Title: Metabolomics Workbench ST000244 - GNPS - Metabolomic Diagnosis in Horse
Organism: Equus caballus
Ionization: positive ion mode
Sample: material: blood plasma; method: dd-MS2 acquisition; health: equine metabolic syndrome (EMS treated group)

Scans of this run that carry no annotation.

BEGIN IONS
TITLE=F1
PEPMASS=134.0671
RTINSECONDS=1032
84.0324 11
93.0453 100
94.0529 89
END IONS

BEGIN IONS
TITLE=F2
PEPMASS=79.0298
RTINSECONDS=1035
52.0191 59
53.0031 4
53.0270 23
53.9984 4
54.0348 3
55.0188 3
79.0299 100
END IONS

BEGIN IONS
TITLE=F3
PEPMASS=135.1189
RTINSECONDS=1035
68.0379 5
84.0326 8
93.0454 95
94.0533 100
95.0560 4
END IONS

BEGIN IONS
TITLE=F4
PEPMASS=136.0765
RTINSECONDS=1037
68.0378 6
84.0326 8
93.0454 94
94.0533 100
95.0568 10
134.0716 42
END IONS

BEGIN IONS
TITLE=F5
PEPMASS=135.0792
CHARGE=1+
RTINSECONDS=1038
68.0378 7
84.0326 7
93.0455 91
94.0533 100
135.0796 46
END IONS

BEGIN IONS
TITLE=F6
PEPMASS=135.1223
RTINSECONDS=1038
68.0378 7
84.0326 8
93.0455 92
94.0534 100
95.0560 4
END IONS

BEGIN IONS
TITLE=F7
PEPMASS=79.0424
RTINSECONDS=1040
52.0192 100
53.0032 4
53.0270 54
53.9984 13
54.0348 8
END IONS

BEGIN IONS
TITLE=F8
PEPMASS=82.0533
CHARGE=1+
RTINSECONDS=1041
54.0348 100
55.0382 9
END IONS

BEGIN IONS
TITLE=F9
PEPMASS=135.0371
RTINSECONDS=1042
68.0378 6
84.0326 7
93.0454 94
94.0533 100
END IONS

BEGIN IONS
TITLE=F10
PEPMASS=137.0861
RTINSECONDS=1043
54.0347 5
81.0707 5
84.0326 14
85.0358 9
91.0551 4
93.0455 51
94.0424 13
94.0488 100
94.0535 29
95.0507 12
95.0563 88
95.0861 5
135.0754 71
137.0875 5
END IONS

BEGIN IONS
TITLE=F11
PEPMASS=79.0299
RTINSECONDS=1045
52.0192 96
53.0270 30
53.9985 13
54.0348 4
79.0300 100
END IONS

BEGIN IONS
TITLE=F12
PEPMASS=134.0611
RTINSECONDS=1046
84.0325 11
93.0453 100
94.0530 98
END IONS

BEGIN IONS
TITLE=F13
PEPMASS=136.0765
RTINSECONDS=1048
68.0378 8
84.0327 8
93.0454 99
94.0534 100
95.0560 10
134.0716 43
END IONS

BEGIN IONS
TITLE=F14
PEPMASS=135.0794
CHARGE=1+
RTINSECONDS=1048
68.0377 6
84.0326 8
93.0454 92
94.0533 100
95.0559 4
135.0796 46
END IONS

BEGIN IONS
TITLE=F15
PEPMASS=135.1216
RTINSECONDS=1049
68.0378 5
84.0326 8
93.0454 95
94.0533 100
END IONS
